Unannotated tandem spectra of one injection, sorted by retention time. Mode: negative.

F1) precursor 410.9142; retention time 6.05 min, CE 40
+++ > 25 %: 201.072 / 202.079 / 203.087 | + ≤ 5 %: 53.967 / 71.045 / 86.094 / 182.795

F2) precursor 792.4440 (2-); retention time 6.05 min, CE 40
+++ > 25 %: 201.071 / 202.079 / 203.087 | ++ 5–25 %: 78.959 / 158.926 / 202.103 / 426.024 | + ≤ 5 %: 135.527 / 149.431 / 202.979 / 284.218 / 390.234 / 505.987 / 606.960 / 629.955 / 1174.709

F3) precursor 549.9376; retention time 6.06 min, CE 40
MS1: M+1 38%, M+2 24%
+++ > 25 %: 78.959 / 201.071 / 202.079 / 203.087 / 549.943 | ++ 5–25 %: 134.048 / 198.906 / 300.854 / 315.951 / 429.993 / 531.937 | + ≤ 5 %: 188.038 / 211.003 / 219.818 / 414.888 / 450.948 / 535.117

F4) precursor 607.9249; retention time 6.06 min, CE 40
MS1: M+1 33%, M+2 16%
+++ > 25 %: 201.071 / 202.079 / 203.087 | ++ 5–25 %: 198.906 / 300.855 / 549.938 | + ≤ 5 %: 54.891 / 219.007 / 278.871 / 315.950 / 598.170

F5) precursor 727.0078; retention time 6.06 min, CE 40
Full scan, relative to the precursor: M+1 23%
+++ > 25 %: 201.072 / 202.079 / 203.087 | ++ 5–25 %: 78.959 / 158.925 / 276.840 / 543.941 | + ≤ 5 %: 367.974 / 426.024 / 427.313 / 445.973 / 477.379

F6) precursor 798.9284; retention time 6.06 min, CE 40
+++ > 25 %: 201.071 / 202.079 / 203.087 | ++ 5–25 %: 78.959 | + ≤ 5 %: 83.003 / 83.018 / 158.927 / 219.084

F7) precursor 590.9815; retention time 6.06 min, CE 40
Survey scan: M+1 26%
+++ > 25 %: 201.072 / 202.079 / 203.087 | ++ 5–25 %: 280.871 / 530.964 | + ≤ 5 %: 140.842 / 168.125 / 321.891 / 344.161

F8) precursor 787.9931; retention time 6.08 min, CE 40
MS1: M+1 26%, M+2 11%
+++ > 25 %: 78.959 / 158.926 / 201.072 / 202.079 / 203.087 / 527.969 | ++ 5–25 %: 134.048 / 260.862 / 278.873 / 294.940 / 328.044 / 408.011 / 422.915 / 429.995 / 440.925 / 509.951 / 690.013 | + ≤ 5 %: 342.950

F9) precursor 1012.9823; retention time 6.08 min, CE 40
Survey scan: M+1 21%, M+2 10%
+++ > 25 %: 158.926 / 201.072 / 202.079 / 203.087 | ++ 5–25 %: 78.959 / 505.990 | + ≤ 5 %: 156.945 / 176.937 / 202.103 / 253.992 / 259.023 / 408.014

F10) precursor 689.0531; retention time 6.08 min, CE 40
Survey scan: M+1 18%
+++ > 25 %: 201.071 / 202.079 / 203.087 | ++ 5–25 %: 78.959 / 158.926 / 505.993 | + ≤ 5 %: 86.012 / 309.991

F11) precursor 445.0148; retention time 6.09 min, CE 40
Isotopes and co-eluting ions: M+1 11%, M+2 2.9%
+++ > 25 %: 78.959 / 96.970 / 184.986 / 201.072 / 202.079 / 203.087 / 259.022 | + ≤ 5 %: 65.054 / 71.947 / 141.103 / 185.007 / 363.008 / 436.923

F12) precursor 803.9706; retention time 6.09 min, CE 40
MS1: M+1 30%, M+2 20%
+++ > 25 %: 201.071 / 202.079 / 203.087 | ++ 5–25 %: 78.959 / 158.925 / 543.945 | + ≤ 5 %: 134.048 / 135.176 / 141.075 / 211.889 / 374.216 / 383.694 / 438.890 / 445.973 / 505.985 / 593.999

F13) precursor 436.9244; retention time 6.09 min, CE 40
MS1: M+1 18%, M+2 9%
+++ > 25 %: 201.071 / 202.079 / 203.087 | ++ 5–25 %: 78.959 / 116.929 / 196.895 / 256.862 / 418.910 | + ≤ 5 %: 79.929 / 101.953 / 149.087 / 178.886 / 238.855 / 240.864 / 400.908

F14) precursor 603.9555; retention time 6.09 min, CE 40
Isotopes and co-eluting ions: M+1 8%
+++ > 25 %: 201.072 / 202.079 / 203.087 | ++ 5–25 %: 78.959 / 276.839 / 525.926 / 543.937 | + ≤ 5 %: 70.890 / 177.902 / 203.051 / 290.948 / 363.229 / 381.332 / 390.866 / 578.165

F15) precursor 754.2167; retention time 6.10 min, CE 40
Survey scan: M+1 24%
+++ > 25 %: 78.959 / 201.072 / 202.079 / 203.087 | ++ 5–25 %: 96.970 / 754.216 | + ≤ 5 %: 119.024 / 199.863 / 202.058 / 401.765 / 576.231 / 655.882 / 679.188

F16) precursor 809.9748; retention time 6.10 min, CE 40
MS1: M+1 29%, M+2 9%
+++ > 25 %: 201.071 / 202.079 / 203.087 | ++ 5–25 %: 78.959 | + ≤ 5 %: 68.940 / 92.910 / 212.913 / 577.445

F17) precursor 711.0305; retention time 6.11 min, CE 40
+++ > 25 %: 201.071 / 202.079 / 203.087 | ++ 5–25 %: 78.959 / 158.926 / 527.969 | + ≤ 5 %: 82.913 / 278.870 / 371.762 / 429.998 / 505.674

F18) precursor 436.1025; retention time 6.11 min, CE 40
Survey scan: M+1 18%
+++ > 25 %: 201.072 / 202.079 / 203.087 | ++ 5–25 %: 196.110 / 240.099 / 274.089 | + ≤ 5 %: 72.989 / 74.025 / 99.057 / 138.007 / 160.014 / 202.103

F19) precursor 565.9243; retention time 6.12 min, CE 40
+++ > 25 %: 201.072 / 202.079 / 203.087 | ++ 5–25 %: 78.959 / 211.001 / 429.996 | + ≤ 5 %: 111.002

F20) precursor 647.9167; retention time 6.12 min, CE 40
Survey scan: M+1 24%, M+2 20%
+++ > 25 %: 201.071 / 202.079 / 203.087 | ++ 5–25 %: 78.959 / 549.950 | + ≤ 5 %: 134.047 / 179.231 / 278.874 / 300.853 / 587.893

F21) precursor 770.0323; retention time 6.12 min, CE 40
+++ > 25 %: 201.071 / 202.079 / 203.087 | ++ 5–25 %: 78.959 | + ≤ 5 %: 96.970 / 114.039 / 158.926 / 261.112 / 433.860 / 527.971 / 672.051

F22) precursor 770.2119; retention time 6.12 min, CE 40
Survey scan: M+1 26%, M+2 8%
+++ > 25 %: 78.959 / 201.072 / 202.079 / 203.087 | ++ 5–25 %: 96.970 / 770.216 | + ≤ 5 %: 100.878 / 127.045 / 134.048 / 142.170 / 307.226 / 399.760 / 527.966

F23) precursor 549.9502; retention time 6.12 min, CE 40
+++ > 25 %: 201.072 / 202.079 / 203.087 | ++ 5–25 %: 78.959 / 134.048 / 198.905 / 300.854 / 429.996 / 549.944 | + ≤ 5 %: 92.879 / 178.885 / 211.002 / 312.950 / 315.950

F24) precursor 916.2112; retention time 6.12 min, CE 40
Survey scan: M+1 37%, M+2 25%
+++ > 25 %: 201.072 / 202.079 / 203.087 | + ≤ 5 %: 77.986 / 169.064 / 207.146 / 500.907 / 606.935 / 631.965

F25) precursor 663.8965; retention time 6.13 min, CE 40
+++ > 25 %: 201.071 / 202.079 / 203.087 | ++ 5–25 %: 78.959 | + ≤ 5 %: 201.209

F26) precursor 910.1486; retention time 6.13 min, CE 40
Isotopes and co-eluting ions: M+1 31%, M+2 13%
+++ > 25 %: 201.072 / 202.079 / 203.087 | ++ 5–25 %: 78.959 / 158.926 | + ≤ 5 %: 202.028 / 426.019

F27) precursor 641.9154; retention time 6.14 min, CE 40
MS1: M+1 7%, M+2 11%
+++ > 25 %: 201.072 / 202.079 / 203.087 | + ≤ 5 %: 78.959 / 94.997 / 349.157 / 356.248 / 407.201 / 543.937

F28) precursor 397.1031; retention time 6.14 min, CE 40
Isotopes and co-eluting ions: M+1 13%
+++ > 25 %: 201.072 / 202.079 / 203.087 | ++ 5–25 %: 124.008 / 397.099 | + ≤ 5 %: 54.980 / 71.933 / 78.959 / 95.121 / 136.008

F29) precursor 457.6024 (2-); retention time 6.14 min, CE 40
+++ > 25 %: 201.071 / 202.079 / 203.087 | + ≤ 5 %: 66.837 / 72.752 / 78.959 / 92.886 / 128.036 / 143.047 / 151.438 / 304.060 / 306.079

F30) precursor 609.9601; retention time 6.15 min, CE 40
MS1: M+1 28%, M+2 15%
+++ > 25 %: 201.072 / 202.079 / 203.087 | ++ 5–25 %: 549.943 | + ≤ 5 %: 70.980 / 78.960 / 146.956 / 203.052

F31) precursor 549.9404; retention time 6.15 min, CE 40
+++ > 25 %: 201.072 / 202.079 / 203.087 | ++ 5–25 %: 78.959 / 134.048 / 198.906 / 429.994 / 549.945 | + ≤ 5 %: 74.085 / 107.861 / 177.117 / 203.050 / 207.779 / 300.853 / 507.222

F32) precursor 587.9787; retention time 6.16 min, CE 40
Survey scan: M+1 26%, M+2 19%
+++ > 25 %: 201.071 / 202.079 / 203.087 / 278.871 / 527.960 | ++ 5–25 %: 78.959 / 260.861 / 509.949 / 545.968 | + ≤ 5 %: 184.850 / 186.156 / 202.103 / 215.088 / 221.096 / 254.104 / 398.919

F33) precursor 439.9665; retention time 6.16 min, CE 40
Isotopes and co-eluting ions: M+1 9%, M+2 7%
+++ > 25 %: 78.959 / 201.071 / 202.079 / 203.087 | ++ 5–25 %: 96.970 / 203.047 / 322.045 / 439.967 | + ≤ 5 %: 177.007 / 267.128 / 279.036 / 297.008

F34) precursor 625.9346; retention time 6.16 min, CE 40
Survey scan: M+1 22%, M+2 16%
+++ > 25 %: 201.071 / 202.079 / 203.087 | ++ 5–25 %: 78.959 / 278.872 / 527.962 / 565.913 | + ≤ 5 %: 157.069 / 158.925 / 203.051 / 277.319 / 291.879 / 316.828

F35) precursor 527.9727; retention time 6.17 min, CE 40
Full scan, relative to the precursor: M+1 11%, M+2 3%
+++ > 25 %: 78.959 / 158.926 / 201.071 / 202.079 / 203.087 / 429.993 | ++ 5–25 %: 134.047 / 260.863 / 278.873 / 509.952 / 527.965 | + ≤ 5 %: 294.939 / 351.178 / 408.010 / 432.247

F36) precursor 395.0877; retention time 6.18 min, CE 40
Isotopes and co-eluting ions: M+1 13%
+++ > 25 %: 201.072 / 202.079 / 203.087 | ++ 5–25 %: 79.957 / 80.965 / 124.008 / 165.034 / 294.076 / 395.088 | + ≤ 5 %: 54.984 / 158.900 / 233.063

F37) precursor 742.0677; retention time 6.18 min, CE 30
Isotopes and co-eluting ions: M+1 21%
+++ > 25 %: 201.071 / 202.079 / 203.087 | ++ 5–25 %: 78.959 / 620.019 | + ≤ 5 %: 158.927 / 202.055 / 205.061 / 249.823 / 272.955 / 326.007 / 395.299 / 408.012 / 456.201

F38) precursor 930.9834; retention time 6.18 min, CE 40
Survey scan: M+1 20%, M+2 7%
+++ > 25 %: 201.072 / 202.079 / 203.087 | + ≤ 5 %: 87.057 / 158.926 / 176.091 / 219.083 / 278.873 / 344.251 / 606.920 / 617.189

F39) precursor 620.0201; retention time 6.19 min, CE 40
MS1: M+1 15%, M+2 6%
+++ > 25 %: 78.959 / 201.071 / 202.079 / 203.087 | ++ 5–25 %: 158.926 / 272.959 / 408.013 / 620.021 | + ≤ 5 %: 59.023 / 73.073 / 134.047 / 174.981

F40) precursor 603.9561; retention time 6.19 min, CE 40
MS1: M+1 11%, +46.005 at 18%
+++ > 25 %: 201.071 / 202.079 / 203.087 | ++ 5–25 %: 78.959 | + ≤ 5 %: 275.152 / 289.268 / 347.145 / 510.257 / 543.935 / 569.654

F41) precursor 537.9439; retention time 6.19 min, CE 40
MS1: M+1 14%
+++ > 25 %: 201.072 / 202.079 / 203.087 | + ≤ 5 %: 78.959 / 190.933

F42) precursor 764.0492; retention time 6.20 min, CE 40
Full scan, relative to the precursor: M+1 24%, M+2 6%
+++ > 25 %: 201.072 / 202.079 / 203.087 | ++ 5–25 %: 78.959 / 158.926 / 429.993 / 641.999 | + ≤ 5 %: 51.932 / 202.055 / 294.942 / 606.907 / 701.053

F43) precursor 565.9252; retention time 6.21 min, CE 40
+++ > 25 %: 201.072 / 202.079 / 203.087 | ++ 5–25 %: 78.959 / 565.924 | + ≤ 5 %: 58.013 / 119.903 / 198.907

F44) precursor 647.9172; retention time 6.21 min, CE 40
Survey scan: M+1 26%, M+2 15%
+++ > 25 %: 201.071 / 202.079 / 203.087 | ++ 5–25 %: 78.959 | + ≤ 5 %: 122.022 / 153.943 / 587.904

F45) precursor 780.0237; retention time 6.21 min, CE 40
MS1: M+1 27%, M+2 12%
+++ > 25 %: 201.071 / 202.079 / 203.087 | ++ 5–25 %: 78.959 / 158.925 / 657.976 | + ≤ 5 %: 125.869 / 272.960 / 293.735 / 388.684 / 661.628 / 772.205

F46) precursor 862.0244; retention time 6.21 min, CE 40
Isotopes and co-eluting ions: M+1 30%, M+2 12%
+++ > 25 %: 201.072 / 202.079 / 203.087 | ++ 5–25 %: 78.959 / 294.938 / 642.000 | + ≤ 5 %: 187.784 / 203.052 / 542.192 / 748.085

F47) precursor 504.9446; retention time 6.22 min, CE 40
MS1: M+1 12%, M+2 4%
+++ > 25 %: 158.926 / 201.071 / 202.079 / 203.087 | ++ 5–25 %: 78.959 / 278.872 / 294.942 / 406.967 / 504.940 | + ≤ 5 %: 67.915 / 272.956

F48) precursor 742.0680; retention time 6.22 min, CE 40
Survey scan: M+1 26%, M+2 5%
+++ > 25 %: 201.072 / 202.079 / 203.087 | ++ 5–25 %: 78.959 / 158.926 / 622.020 | + ≤ 5 %: 61.053 / 104.039 / 119.911 / 134.047 / 160.039 / 174.981 / 219.082

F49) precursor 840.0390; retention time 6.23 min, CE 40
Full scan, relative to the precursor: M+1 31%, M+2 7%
+++ > 25 %: 201.072 / 202.079 / 203.087 | ++ 5–25 %: 78.959 | + ≤ 5 %: 54.966 / 66.090 / 158.928 / 203.052 / 276.840 / 476.069 / 620.018

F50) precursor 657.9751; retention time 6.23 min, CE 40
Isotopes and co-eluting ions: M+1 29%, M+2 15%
+++ > 25 %: 78.959 / 201.071 / 202.079 / 203.087 | ++ 5–25 %: 134.047 / 158.925 / 272.957 / 310.913 / 408.010 / 657.974 | + ≤ 5 %: 56.948 / 160.817 / 174.978 / 360.740 / 445.965 / 653.108

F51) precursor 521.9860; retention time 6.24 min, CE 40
+++ > 25 %: 201.071 / 202.079 / 203.087 | ++ 5–25 %: 78.959 / 158.926 | + ≤ 5 %: 139.989 / 423.945

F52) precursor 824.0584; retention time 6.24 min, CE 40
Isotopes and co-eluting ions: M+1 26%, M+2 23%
+++ > 25 %: 201.072 / 202.079 / 203.087 | ++ 5–25 %: 278.873 / 509.952 / 527.961 / 641.991 | + ≤ 5 %: 117.945 / 465.989 / 565.492 / 696.671

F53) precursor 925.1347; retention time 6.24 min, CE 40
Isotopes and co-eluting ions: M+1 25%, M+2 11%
+++ > 25 %: 201.071 / 202.079 / 203.087 | ++ 5–25 %: 78.959 / 158.926 / 620.024 | + ≤ 5 %: 96.061 / 114.991 / 201.033 / 201.093 / 457.479 / 606.863 / 625.465

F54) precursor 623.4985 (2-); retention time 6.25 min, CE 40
+++ > 25 %: 201.071 / 202.079 / 203.087 | ++ 5–25 %: 78.959 / 111.020 / 158.926 / 278.873 / 402.995 | + ≤ 5 %: 59.619 / 91.057 / 91.201 / 133.534 / 134.048 / 156.254 / 198.906 / 250.333 / 260.571 / 260.863

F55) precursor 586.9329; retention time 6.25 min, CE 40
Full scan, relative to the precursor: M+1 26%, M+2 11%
+++ > 25 %: 201.071 / 202.079 / 203.087 | ++ 5–25 %: 260.861 / 278.871 / 509.941 / 527.956 / 545.966 | + ≤ 5 %: 78.959 / 246.952 / 420.726 / 420.794

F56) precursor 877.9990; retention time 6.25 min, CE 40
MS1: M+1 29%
+++ > 25 %: 201.072 / 202.079 / 203.087 | ++ 5–25 %: 78.959 / 158.925 | + ≤ 5 %: 59.065 / 135.894 / 416.751 / 657.982

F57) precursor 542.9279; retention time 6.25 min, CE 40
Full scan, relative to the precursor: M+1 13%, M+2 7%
+++ > 25 %: 201.071 / 202.079 / 203.087 | ++ 5–25 %: 78.959 / 316.832 / 524.919 | + ≤ 5 %: 198.906 / 211.001 / 312.950 / 364.445 / 404.194 / 406.966 / 424.975 / 426.944 / 430.871 / 506.914

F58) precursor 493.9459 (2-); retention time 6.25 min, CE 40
+++ > 25 %: 201.071 / 202.079 / 203.087 | ++ 5–25 %: 78.959 / 158.926 / 278.872 / 323.029 / 402.994 / 584.899 | + ≤ 5 %: 96.970 / 111.020 / 219.083 / 260.862 / 340.829 / 482.968 / 486.921 / 504.934 / 566.886

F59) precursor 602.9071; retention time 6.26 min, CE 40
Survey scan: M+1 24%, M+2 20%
+++ > 25 %: 201.071 / 202.079 / 203.087 | ++ 5–25 %: 78.959 / 278.873 / 504.933 / 542.889 | + ≤ 5 %: 158.926 / 198.905 / 203.052 / 219.081 / 260.862 / 316.830

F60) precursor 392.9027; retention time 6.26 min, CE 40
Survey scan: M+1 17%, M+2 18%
+++ > 25 %: 201.072 / 202.079 / 203.087 / 278.872 | ++ 5–25 %: 260.861 / 392.905 | + ≤ 5 %: 78.959 / 79.970 / 173.074 / 198.906 / 219.080

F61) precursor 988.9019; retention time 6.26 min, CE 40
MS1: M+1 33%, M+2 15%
+++ > 25 %: 201.072 / 202.079 / 203.087 | ++ 5–25 %: 78.959 / 158.926 / 260.862 / 278.872 / 340.828 / 482.963 / 566.887 / 664.865 | + ≤ 5 %: 176.936 / 202.053 / 203.054 / 238.894 / 384.983 / 548.880

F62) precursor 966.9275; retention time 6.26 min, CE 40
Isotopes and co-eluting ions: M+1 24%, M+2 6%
+++ > 25 %: 158.926 / 201.071 / 202.079 / 203.087 / 482.961 | ++ 5–25 %: 78.959 / 111.020 / 272.957 / 384.986 | + ≤ 5 %: 176.936 / 238.894 / 402.999

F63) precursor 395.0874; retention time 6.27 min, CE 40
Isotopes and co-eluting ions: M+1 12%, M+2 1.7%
+++ > 25 %: 79.958 / 80.965 / 124.008 / 165.034 / 201.072 / 202.079 / 203.087 / 294.077 / 395.088 | ++ 5–25 %: 215.051 / 233.060 / 249.056 / 276.067 / 280.871 / 377.077 | + ≤ 5 %: 106.981 / 151.052 / 250.088

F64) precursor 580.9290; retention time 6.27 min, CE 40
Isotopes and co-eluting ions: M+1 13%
+++ > 25 %: 201.071 / 202.079 / 203.087 | ++ 5–25 %: 78.959 / 276.839 / 520.910 | + ≤ 5 %: 202.980 / 294.850 / 408.885 / 502.897

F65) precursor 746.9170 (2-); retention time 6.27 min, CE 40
+++ > 25 %: 201.071 / 202.079 / 203.087 | ++ 5–25 %: 158.925 / 482.962 | + ≤ 5 %: 78.959 / 219.083 / 384.983 / 402.996

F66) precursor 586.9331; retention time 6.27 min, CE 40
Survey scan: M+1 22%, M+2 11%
+++ > 25 %: 201.072 / 202.079 / 203.087 | ++ 5–25 %: 300.854 / 526.915 | + ≤ 5 %: 78.959 / 198.907 / 203.052 / 219.082

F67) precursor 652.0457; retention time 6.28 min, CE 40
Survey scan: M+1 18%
+++ > 25 %: 201.071 / 202.079 / 203.087 | ++ 5–25 %: 78.959 / 158.926 / 304.984 / 408.013 / 652.049 | + ≤ 5 %: 96.970 / 134.048 / 143.046 / 174.979 / 203.053 / 272.959 / 306.079 / 322.993

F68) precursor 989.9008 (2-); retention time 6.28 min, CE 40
+++ > 25 %: 201.071 / 202.079 / 203.087 | ++ 5–25 %: 158.926 / 482.963 | + ≤ 5 %: 78.829 / 78.959 / 202.103 / 278.873 / 456.848

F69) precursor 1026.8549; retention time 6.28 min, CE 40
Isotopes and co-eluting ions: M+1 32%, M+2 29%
+++ > 25 %: 201.071 / 202.079 / 203.087 | ++ 5–25 %: 158.926 | + ≤ 5 %: 78.960 / 170.148 / 201.025 / 396.800 / 604.843 / 702.826

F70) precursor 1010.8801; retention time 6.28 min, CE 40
+++ > 25 %: 201.071 / 202.079 / 203.087 | ++ 5–25 %: 158.925 / 686.851 | + ≤ 5 %: 78.959 / 86.946 / 202.978 / 278.872 / 380.820 / 482.967 / 517.584 / 588.874 / 606.921

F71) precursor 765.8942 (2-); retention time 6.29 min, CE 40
+++ > 25 %: 201.071 / 202.079 / 203.087 | + ≤ 5 %: 78.959 / 158.926 / 202.978 / 203.051 / 219.082 / 402.997 / 606.889 / 1401.191

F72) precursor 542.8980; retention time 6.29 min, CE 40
+++ > 25 %: 201.072 / 202.079 / 203.087 | ++ 5–25 %: 78.959 / 211.003 / 316.831 / 406.965 / 430.873 / 542.893 | + ≤ 5 %: 96.970 / 111.021 / 198.906 / 219.082 / 263.935 / 312.950 / 424.979 / 499.883 / 524.916

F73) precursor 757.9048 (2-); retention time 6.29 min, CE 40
+++ > 25 %: 201.072 / 202.079 / 203.087 | + ≤ 5 %: 67.392 / 78.959 / 158.926 / 205.770

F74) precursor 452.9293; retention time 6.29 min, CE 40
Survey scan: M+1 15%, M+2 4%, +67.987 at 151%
+++ > 25 %: 178.884 / 196.895 / 201.071 / 202.079 / 203.087 | ++ 5–25 %: 78.959 / 164.906 / 179.893 / 180.900 / 196.917 / 416.908 / 452.931 | + ≤ 5 %: 64.095 / 127.151 / 193.908 / 322.927 / 358.947 / 434.919

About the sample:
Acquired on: Thermo Orbitrap Exploris 120
Preparation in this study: Colon (25 mg) homogenised in cold 80% methanol, dried, reconstituted; HILIC ( Premier ZHILIC) on Orbitrap Exploris 120, negative ESI, m/z 70-1050, pooled QC runs.
Run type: pooled QC
Sample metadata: chromatography: HILIC; Premier ZHILIC column (2.1 × 100 mm, 1.7 μm); material: Colon
Study: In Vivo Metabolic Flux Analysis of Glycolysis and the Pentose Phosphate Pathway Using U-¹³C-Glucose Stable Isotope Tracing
